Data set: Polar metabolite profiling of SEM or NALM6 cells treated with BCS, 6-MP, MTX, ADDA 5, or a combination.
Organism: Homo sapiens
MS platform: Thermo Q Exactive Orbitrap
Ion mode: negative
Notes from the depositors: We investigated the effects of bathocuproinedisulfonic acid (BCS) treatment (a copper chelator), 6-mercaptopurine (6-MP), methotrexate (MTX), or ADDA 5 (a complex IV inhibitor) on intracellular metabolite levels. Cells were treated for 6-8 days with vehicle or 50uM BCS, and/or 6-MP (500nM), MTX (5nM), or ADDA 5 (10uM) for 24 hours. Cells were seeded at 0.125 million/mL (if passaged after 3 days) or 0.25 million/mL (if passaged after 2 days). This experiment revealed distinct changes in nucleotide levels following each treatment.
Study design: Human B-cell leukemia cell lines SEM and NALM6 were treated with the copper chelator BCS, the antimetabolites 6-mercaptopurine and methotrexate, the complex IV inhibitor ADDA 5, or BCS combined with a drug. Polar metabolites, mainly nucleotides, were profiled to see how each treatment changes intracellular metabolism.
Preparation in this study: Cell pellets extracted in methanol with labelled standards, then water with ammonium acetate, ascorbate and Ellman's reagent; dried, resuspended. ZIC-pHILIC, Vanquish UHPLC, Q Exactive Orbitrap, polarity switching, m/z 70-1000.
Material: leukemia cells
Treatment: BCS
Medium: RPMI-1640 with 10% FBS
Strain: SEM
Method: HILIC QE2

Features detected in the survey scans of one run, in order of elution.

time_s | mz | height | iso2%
483 | 327.047 | 7.6e5 | 9
483 | 376.050 | 7.5e5 | -
483 | 222.063 | 6.7e5 | -
483 | 153.068 | 5.3e5 | -
483 | 123.058 | 5.3e5 | -
483 | 111.021 | 3.2e5 | -
483 | 345.028 | 2.5e5 | -
483 | 391.089 | 1.5e5 | -
483 | 351.038 | 1.4e5 | -
483 | 809.125 | 1.3e5 | -
485 | 403.556 | 3.6e5 | -
485 | 247.063 | 3.3e5 | -
485 | 231.032 | 2.1e5 | -
485 | 542.046 | 2.0e5 | -
485 | 163.017 | 1.9e5 | -
485 | 292.056 | 1.9e5 | -
485 | 185.113 | 1.8e5 | -
485 | 563.950 | 1.6e5 | -
485 | 455.041 | 1.6e5 | -
486 | 320.063 | 1.4e6 | -
486 | 402.992 | 5.5e5 | -
486 | 157.125 | 4.7e5 | -
486 | 808.122 | 3.1e5 | -
486 | 394.080 | 1.5e5 | -
486 | 187.043 | 1.5e5 | -
488 | 312.001 | 1.4e5 | -
488 | 229.959 | 8.7e5 | -
488 | 393.079 | 3.5e5 | -
488 | 292.067 | 3.4e5 | -
488 | 122.992 | 2.5e5 | -
488 | 102.999 | 2.4e5 | -
488 | 377.035 | 2.2e5 | -
488 | 366.073 | 1.9e5 | -
488 | 102.976 | 1.8e5 | -
488 | 164.040 | 1.8e5 | -
488 | 415.100 | 1.6e5 | -
488 | 266.999 | 1.4e5 | -
488 | 370.063 | 1.3e5 | -
489 | 373.070 | 1.7e6 | -
489 | 71.014 | 7.0e5 | -
